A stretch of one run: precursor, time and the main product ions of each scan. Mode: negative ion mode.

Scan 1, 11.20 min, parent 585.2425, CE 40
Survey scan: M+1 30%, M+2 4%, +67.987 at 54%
#Ion m/z,RA
78.9578,12
110.9839,8
112.9842,6
115.9195,3
130.9434,2
152.9949,5
167.0108,13
174.9555,2
185.0215,3
219.0569,5
219.0849,6
281.2485,100
282.2518,4
449.2670,54
450.2751,3
517.2532,23

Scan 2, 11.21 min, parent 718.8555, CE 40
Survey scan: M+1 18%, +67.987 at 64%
#Ion m/z,RA
146.9601,38
174.9552,100
218.7835,26
218.8116,15
242.9418,28
310.9307,33
378.9182,25
509.6155,4

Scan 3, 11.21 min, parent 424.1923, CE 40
#Ion m/z,RA
78.9577,13
99.9247,7
115.9200,3
116.9275,3
140.0117,5
156.8719,3
196.0373,5
218.7895,4
227.1757,3
227.2014,100
228.2034,3
255.2325,9
256.2362,27
295.2629,3

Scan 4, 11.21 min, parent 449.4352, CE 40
#Ion m/z,RA
78.9579,11
110.9841,8
152.9951,3
167.0107,10
185.0214,3
281.2488,100
282.2520,5

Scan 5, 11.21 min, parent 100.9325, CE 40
#Ion m/z,RA
80.8715,1
85.9999,4
100.9326,100

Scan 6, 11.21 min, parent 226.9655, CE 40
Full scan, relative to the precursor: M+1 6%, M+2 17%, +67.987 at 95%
#Ion m/z,RA
70.9979,9
76.9638,2
86.9928,10
92.9946,3
93.9091,3
102.9874,15
114.9874,21
122.0174,3
128.0184,2
130.9826,80
142.9924,4
158.9777,100
159.9795,3
162.9996,4

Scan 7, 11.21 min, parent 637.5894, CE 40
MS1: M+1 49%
#Ion m/z,RA
78.9580,90
152.9951,100
239.8776,20
267.2328,21
268.7811,19
380.3683,20

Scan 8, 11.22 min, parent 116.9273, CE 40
#Ion m/z,RA
99.9246,18
100.9248,5
116.9277,100

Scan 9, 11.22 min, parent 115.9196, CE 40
#Ion m/z,RA
99.9246,29
100.9248,1
115.9197,100

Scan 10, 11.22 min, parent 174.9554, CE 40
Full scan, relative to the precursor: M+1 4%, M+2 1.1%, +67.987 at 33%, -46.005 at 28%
#Ion m/z,RA
116.9275,2
118.9651,35
146.9603,100
160.9759,6
174.9552,14

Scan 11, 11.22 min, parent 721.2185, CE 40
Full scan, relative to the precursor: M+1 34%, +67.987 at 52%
#Ion m/z,RA
78.9577,14
110.9842,8
112.9846,38
113.9250,6
115.9196,5
130.9430,5
167.0107,18
174.9556,9
180.9705,5
194.2233,4
281.2483,100
349.2361,7
428.8121,6
449.2671,29
451.7319,6
517.2548,40

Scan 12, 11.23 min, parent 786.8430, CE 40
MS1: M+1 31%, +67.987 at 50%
#Ion m/z,RA
69.9636,6
112.9843,9
129.9027,7
146.9605,33
174.9552,100
217.9077,13
217.9340,60
242.9433,25
310.9304,27
378.9197,41
618.1464,6
642.5285,7

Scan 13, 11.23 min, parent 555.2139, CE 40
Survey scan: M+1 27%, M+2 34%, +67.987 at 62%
#Ion m/z,RA
78.9577,8
112.9843,100
115.9195,6
152.9951,14
217.8677,5
217.9131,20
217.9568,8
224.8140,10
224.8362,8
283.2639,41
339.9305,5
351.2518,46
419.2392,7
518.6221,6

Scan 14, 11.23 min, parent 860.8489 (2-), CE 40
#Ion m/z,RA
127.1230,4
130.9428,5
152.9948,11
180.9721,50
222.9107,13
222.9337,4
248.9600,96
267.2321,8
276.7806,5
283.2642,4
308.7884,4
311.2609,4
316.9476,100
384.9348,66
419.2424,5
452.9226,97
520.9105,41
525.2535,4
574.5618,5
588.8975,19
656.8838,8

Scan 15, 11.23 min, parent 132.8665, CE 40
#Ion m/z,RA
100.9323,6
115.9196,100
116.9195,6
117.9172,6
132.8666,5

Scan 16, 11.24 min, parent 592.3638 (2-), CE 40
#Ion m/z,RA
89.7930,6
92.9055,6
112.9842,8
152.9950,75
187.1934,6
192.9305,6
226.5306,7
231.5299,6
267.2344,17
279.2328,100
280.2371,9
295.2642,17
296.2670,49
301.5693,7
303.4641,7
317.9163,6
325.3229,15
327.0728,6
415.2292,11
427.5376,6
524.3056,42
595.0107,7
694.7620,9
1014.7615,7

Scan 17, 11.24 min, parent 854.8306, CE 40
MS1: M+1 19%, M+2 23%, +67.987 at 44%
#Ion m/z,RA
112.9845,12
146.9596,37
174.9552,100
202.9519,9
217.9659,93
242.9442,28
310.9323,16
378.9207,39
446.9064,9
536.9354,8

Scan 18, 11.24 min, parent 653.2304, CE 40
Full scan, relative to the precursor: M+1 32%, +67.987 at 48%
#Ion m/z,RA
78.9577,10
82.9162,4
110.9841,7
112.0992,3
112.9844,22
167.0105,12
268.0851,4
281.2484,100
349.2347,5
449.2666,53
517.2554,27
556.1412,5

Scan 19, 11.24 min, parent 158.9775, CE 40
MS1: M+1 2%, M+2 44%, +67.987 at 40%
#Ion m/z,RA
70.9977,8
86.9926,14
99.9247,6
102.9875,37
114.9875,8
115.9196,5
117.0033,2
130.9825,100
131.9834,4
144.9984,3
158.9773,8

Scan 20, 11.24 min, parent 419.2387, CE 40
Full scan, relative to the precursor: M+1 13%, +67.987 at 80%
#Ion m/z,RA
59.9295,4
112.9843,74
115.9195,6
130.9431,6
223.0876,5
283.2637,85
284.2659,4
351.2511,100
352.2549,6
363.8065,6
408.7350,4

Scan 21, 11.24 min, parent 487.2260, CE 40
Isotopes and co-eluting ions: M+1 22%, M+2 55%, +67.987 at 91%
#Ion m/z,RA
64.0608,5
78.9576,4
112.9844,88
135.0915,5
138.1472,4
180.9731,6
217.8607,5
255.9281,5
283.2309,3
283.2637,100
351.2517,94
351.2934,3
386.0135,5

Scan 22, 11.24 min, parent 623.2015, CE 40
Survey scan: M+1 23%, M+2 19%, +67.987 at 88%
#Ion m/z,RA
78.9578,8
112.9844,100
118.8495,3
130.9429,3
133.0534,4
140.8396,4
148.9057,3
152.9948,12
180.9721,11
219.9596,9
219.9869,14
248.9612,18
283.2646,36
351.2511,43
419.2398,8

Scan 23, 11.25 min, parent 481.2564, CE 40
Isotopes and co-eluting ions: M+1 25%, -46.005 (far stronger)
#Ion m/z,RA
59.9462,6
78.9579,11
146.9599,29
152.9950,22
174.9554,26
224.8276,10
253.2173,100
383.2117,13
385.2291,11
413.2230,72
481.2583,51

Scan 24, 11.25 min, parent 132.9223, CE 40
#Ion m/z,RA
100.9324,5
115.9196,100
116.9196,8
117.9172,6
132.9223,12

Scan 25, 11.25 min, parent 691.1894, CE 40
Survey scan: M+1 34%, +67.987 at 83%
#Ion m/z,RA
106.1004,4
112.9844,100
180.9719,12
212.7811,3
214.9500,3
248.9594,30
283.2635,26
316.9460,5
351.2514,31
412.9635,4
419.2381,10
451.5286,4
487.2273,14
688.3978,4

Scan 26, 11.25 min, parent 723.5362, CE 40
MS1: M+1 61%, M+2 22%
#Ion m/z,RA
100.9322,20
110.9741,6
112.9843,7
115.9195,100
130.9431,47
219.0416,28
281.2494,5
306.2401,4
322.0639,4
465.4118,4
539.3614,4
590.4051,5

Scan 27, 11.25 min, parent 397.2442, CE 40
#Ion m/z,RA
89.9239,7
90.9323,38
100.9324,5
102.9323,7
102.9681,5
115.9197,23
130.9427,16
146.9221,29
192.9288,35
218.1007,36
218.1280,22
248.9018,7
260.9028,11
283.2634,29
326.8199,6
339.2385,9
341.2543,44
342.2607,6
369.2484,47
397.2437,100

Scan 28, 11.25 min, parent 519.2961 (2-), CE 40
#Ion m/z,RA
78.9578,26
110.9746,29
110.9833,10
123.8581,7
134.0458,7
146.9395,7
150.9530,8
152.9951,36
167.0104,10
173.2008,7
178.9474,14
178.9632,14
208.5990,7
218.0170,80
227.2024,7
254.2211,18
267.2326,100
268.2354,10
281.2479,22
282.2521,22
283.2542,36
328.8358,8
451.2725,56
519.3016,11
771.3566,12
823.9042,9
864.1544,8

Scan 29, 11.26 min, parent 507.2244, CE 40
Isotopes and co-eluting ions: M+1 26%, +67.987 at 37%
#Ion m/z,RA
112.9846,14
152.9949,14
166.9233,13
218.1481,100
241.0385,12
267.2623,10
281.2475,63
403.3237,11
449.2681,38
507.2239,22

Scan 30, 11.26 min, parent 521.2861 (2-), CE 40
#Ion m/z,RA
112.9845,100
180.9722,12
248.9601,44
316.9476,20
521.2867,2

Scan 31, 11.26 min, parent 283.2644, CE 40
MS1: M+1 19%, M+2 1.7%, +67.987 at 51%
#Ion m/z,RA
283.1657,1
283.2646,100
283.3239,1
283.3408,1

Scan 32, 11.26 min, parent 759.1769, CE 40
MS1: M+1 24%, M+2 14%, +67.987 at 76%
#Ion m/z,RA
112.9844,100
180.9730,11
217.7621,32
217.7883,9
248.9604,29
283.2639,23
316.9490,12
351.2510,27
419.2398,8
487.2288,14
525.3558,4
536.9382,4
555.2214,6
694.6455,3

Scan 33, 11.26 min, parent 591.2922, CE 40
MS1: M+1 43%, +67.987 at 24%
#Ion m/z,RA
78.9580,11
112.9844,19
125.1565,3
152.9946,26
245.0446,4
248.9612,9
250.9642,5
267.2325,4
267.7330,4
279.2346,7
279.7082,4
283.2650,6
284.2699,5
295.2640,100
296.2701,4
298.7077,3
370.1259,4
523.3039,66
524.3132,4

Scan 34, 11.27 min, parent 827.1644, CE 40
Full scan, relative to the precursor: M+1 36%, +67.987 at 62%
#Ion m/z,RA
112.9844,100
128.0960,3
177.9185,4
178.8165,4
180.9719,13
192.1446,3
221.9650,3
248.9597,35
283.2638,22
309.1787,3
316.9462,18
351.2509,20
419.2397,8
487.2268,21
555.2129,7
694.8835,4

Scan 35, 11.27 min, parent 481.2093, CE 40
#Ion m/z,RA
78.9578,7
95.9506,5
118.9649,12
146.9601,35
152.9948,17
160.9753,11
174.9550,39
189.1529,6
224.8233,8
253.2173,71
283.2641,5
381.1967,7
383.2101,12
385.2263,8
397.1885,6
413.2213,100
414.2286,5

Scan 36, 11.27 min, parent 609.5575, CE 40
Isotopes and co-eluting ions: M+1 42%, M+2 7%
#Ion m/z,RA
57.0763,14
78.9577,40
152.9949,43
219.8533,100
375.0014,16
400.6761,15
473.2848,53
563.5521,27

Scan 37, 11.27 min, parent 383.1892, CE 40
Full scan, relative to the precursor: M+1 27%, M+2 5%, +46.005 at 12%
#Ion m/z,RA
99.9245,46
100.9321,6
110.9745,29
115.9194,23
116.9273,78
178.9475,7
178.9626,10
218.2568,32
278.2860,3
292.6850,4
305.2188,3
369.2473,7
371.1877,4
383.1893,100

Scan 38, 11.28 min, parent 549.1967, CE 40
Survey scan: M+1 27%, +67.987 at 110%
#Ion m/z,RA
68.0500,4
78.9578,11
118.9655,11
146.9606,32
152.9945,12
174.9551,61
242.9436,8
253.2174,10
263.2307,5
267.2336,7
383.2133,13
385.2278,6
413.2220,100
414.2306,6
531.3575,5

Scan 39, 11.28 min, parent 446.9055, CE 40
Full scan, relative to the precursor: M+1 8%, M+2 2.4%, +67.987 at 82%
#Ion m/z,RA
118.9653,5
146.9601,51
160.9761,4
174.9552,100
242.9431,43
310.9322,6

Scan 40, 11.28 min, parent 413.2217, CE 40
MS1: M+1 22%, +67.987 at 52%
#Ion m/z,RA
90.9698,4
99.9246,5
100.9249,2
118.9648,13
146.9602,11
160.9758,13
165.8780,1
172.9756,5
211.0002,1
218.0417,18
283.2629,5
381.1964,9
383.2112,17
385.2280,6
397.1906,3
413.2221,100

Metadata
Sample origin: Edwardsiella tarda
Instrument: Agilent 6470A
Sample: treatment: exogenous L-arginine; material: Bacterial cells; strain: ATCC 15947; medium: M9 minimal medium; time: 5 h; chromatography: Normal phase; Agilent ZORBAX Eclipse Plus C18 (100 x 2.1 mm, 3.5 µm)
Study: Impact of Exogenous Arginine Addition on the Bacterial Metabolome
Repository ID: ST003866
